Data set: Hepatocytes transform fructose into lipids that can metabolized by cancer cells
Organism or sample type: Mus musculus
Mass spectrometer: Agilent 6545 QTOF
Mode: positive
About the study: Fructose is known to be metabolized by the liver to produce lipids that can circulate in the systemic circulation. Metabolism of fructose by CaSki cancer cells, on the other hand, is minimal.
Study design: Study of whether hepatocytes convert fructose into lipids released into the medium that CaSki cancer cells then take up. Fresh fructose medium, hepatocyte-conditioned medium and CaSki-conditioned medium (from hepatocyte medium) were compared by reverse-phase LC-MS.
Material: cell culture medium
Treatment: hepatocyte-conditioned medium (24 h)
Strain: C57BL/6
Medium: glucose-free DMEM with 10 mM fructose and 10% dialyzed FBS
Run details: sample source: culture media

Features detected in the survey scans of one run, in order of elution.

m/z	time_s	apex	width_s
174.1	80	5.2e2	7
370.2	80	5.0e2	4
225.2	80	5.0e2	6
180.1	80	3.2e2	4
303.2	80	3.2e2	4
267.2	80	4.9e2	5
199.1	80	4.7e2	5
157.1	80	4.4e2	7
330.2	80	4.4e2	2
188.1	80	4.4e2	3
365.2	80	4.3e2	3
158.1	80	4.1e2	6
157.1	80	4.1e2	3
201.1	80	4.0e2	3
208.1	80	3.9e2	6
183.1	81	5.2e2	4
197.2	81	4.7e2	6
213.1	81	4.7e2	3
212.1	81	4.5e2	5
353.1	81	4.0e2	5
190.1	81	3.9e2	2
187.1	81	3.6e2	2
229.1	81	3.5e2	6
238.2	81	3.2e2	3
150.1	81	5.3e2	4
165.1	81	5.1e2	5
652.4	81	4.8e2	5
210.2	81	4.5e2	4
209.1	81	4.5e2	7
172.1	81	4.2e2	2
199.1	81	4.2e2	4
196.1	81	4.1e2	5
181.1	81	4.0e2	2
161.1	81	3.7e2	5
222.2	81	3.6e2	6
211.2	81	3.6e2	7
242.1	82	5.3e2	2
163.1	82	5.2e2	5
599.4	82	5.0e2	3
315.3	82	4.5e2	2
170.1	82	4.4e2	7
550.3	82	3.6e2	4
609.4	82	3.6e2	4
201.2	82	3.4e2	5
236.2	82	3.4e2	7
237.1	82	3.1e2	4
407.2	82	4.3e2	4
226.2	82	3.4e2	2
198.2	82	3.1e2	5
207.1	83	4.3e2	5
224.2	83	3.7e2	5
197.2	83	4.9e2	4
613.3	83	4.4e2	2
151.1	83	4.2e2	8
848.5	83	3.4e2	22
309.1	84	3.9e2	7
213.2	84	3.1e2	3
362.2	84	4.1e2	4
506.3	84	3.7e2	5
225.2	85	5.1e2	9
459.3	85	4.9e2	5
425.2	85	4.6e2	6
467.2	85	4.5e2	4
194.2	85	3.7e2	3
511.3	85	3.6e2	4
346.0	85	5.3e2	2
418.3	85	5.3e2	7
462.3	85	5.2e2	6
206.2	85	4.4e2	6
150.1	85	4.2e2	3
498.9	85	3.7e2	2
760.5	85	3.3e2	19
251.2	85	3.1e2	7
431.1	86	4.1e2	2
702.9	86	4.0e2	2
768.5	86	3.5e2	2
374.2	86	4.6e2	6
453.2	86	4.4e2	4
165.1	86	4.0e2	3
497.2	87	3.3e2	2
247.1	87	5.4e2	2
289.1	87	4.8e2	3
446.3	87	3.6e2	6
319.2	87	3.5e2	3
402.3	88	4.2e2	2
230.2	88	4.2e2	5
297.2	88	5.3e2	11
275.1	88	3.2e2	3
267.1	88	3.2e2	3
233.1	88	2.7e2	2
286.9	89	5.1e2	4
358.2	89	5.0e2	13
333.0	89	3.0e2	4
281.0	91	2.8e2	4
184.2	91	3.8e2	14
289.2	92	4.9e2	5
253.2	92	4.7e2	5
236.2	92	4.4e2	5
682.8	92	4.0e2	3
193.1	93	4.1e2	2
294.2	93	3.5e2	7
351.9	93	2.7e2	2
192.2	93	4.7e2	4
456.8	93	3.9e2	5
1051.7	94	3.5e2	3
150.1	95	3.7e2	6
236.9	95	3.2e2	7
206.2	95	4.5e2	4
287.1	96	4.4e2	4
238.1	96	4.4e2	5
237.1	96	4.2e2	4
760.5	96	4.2e2	22
234.1	96	4.1e2	4
289.1	96	2.9e2	4
638.8	97	5.5e2	17
197.1	97	4.4e2	3
804.5	97	4.1e2	7
836.8	97	3.6e2	9
202.0	97	5.3e2	7
251.2	97	4.0e2	4
224.2	97	4.0e2	4
610.8	97	3.4e2	4
814.8	98	5.1e2	15
206.2	98	4.9e2	3
345.2	98	4.5e2	7
167.1	98	4.4e2	7
232.1	98	5.3e2	5
892.5	98	3.8e2	5
370.1	99	4.5e2	5
990.7	99	3.8e2	18
1166.7	99	2.8e2	6
184.2	99	4.4e2	7
251.1	99	3.9e2	6
181.2	99	3.8e2	5
193.1	99	3.5e2	6
159.1	100	5.4e2	7
412.9	100	3.7e2	6
716.4	100	3.5e2	7
222.1	102	4.3e2	5
672.4	102	2.7e2	3
244.2	104	3.3e2	6
403.2	104	4.1e2	3
208.2	105	3.5e2	3
230.2	105	2.8e2	4
716.4	105	2.8e2	3
445.6	105	4.0e2	5
668.0	105	2.9e2	3
446.0	106	4.6e2	3
265.1	106	4.5e2	6
528.4	106	3.0e2	11
466.2	106	4.2e2	5
543.3	106	2.9e2	5
225.1	107	5.3e2	8
892.5	108	2.6e2	5
848.5	109	3.9e2	5
456.3	110	4.7e2	7
521.3	110	3.0e2	3
211.2	111	4.6e2	9
610.8	111	2.8e2	6
1166.7	111	3.1e2	14
814.8	111	2.9e2	5
239.2	112	5.2e2	9
209.2	112	4.1e2	2
716.4	112	2.9e2	5
398.3	112	4.0e2	6
279.2	112	3.5e2	8
1342.7	112	2.9e2	11
261.1	113	3.8e2	2
412.9	113	3.8e2	7
357.2	113	3.6e2	3
200.2	114	5.2e2	4
588.8	114	2.7e2	8
425.3	115	5.4e2	5
373.2	115	4.4e2	4
219.2	115	3.3e2	2
446.0	115	3.0e2	3
518.3	116	5.1e2	8
193.2	116	4.4e2	3
804.5	116	3.8e2	13
477.3	116	5.4e2	10
231.1	116	3.2e2	4
514.4	116	2.9e2	4
163.1	117	5.0e2	10
533.3	117	3.8e2	4
508.2	117	3.8e2	5
418.2	118	4.7e2	9
189.1	118	4.6e2	8
445.2	119	4.6e2	10
504.3	119	3.4e2	6
251.1	120	2.6e2	5
456.3	122	4.7e2	6
491.3	122	2.9e2	5
716.4	124	3.6e2	9
427.3	124	3.5e2	5
484.4	124	2.8e2	3
535.3	125	3.4e2	4
357.2	126	3.0e2	5
253.2	127	4.7e2	7
760.5	127	3.1e2	9
1166.7	127	2.7e2	6
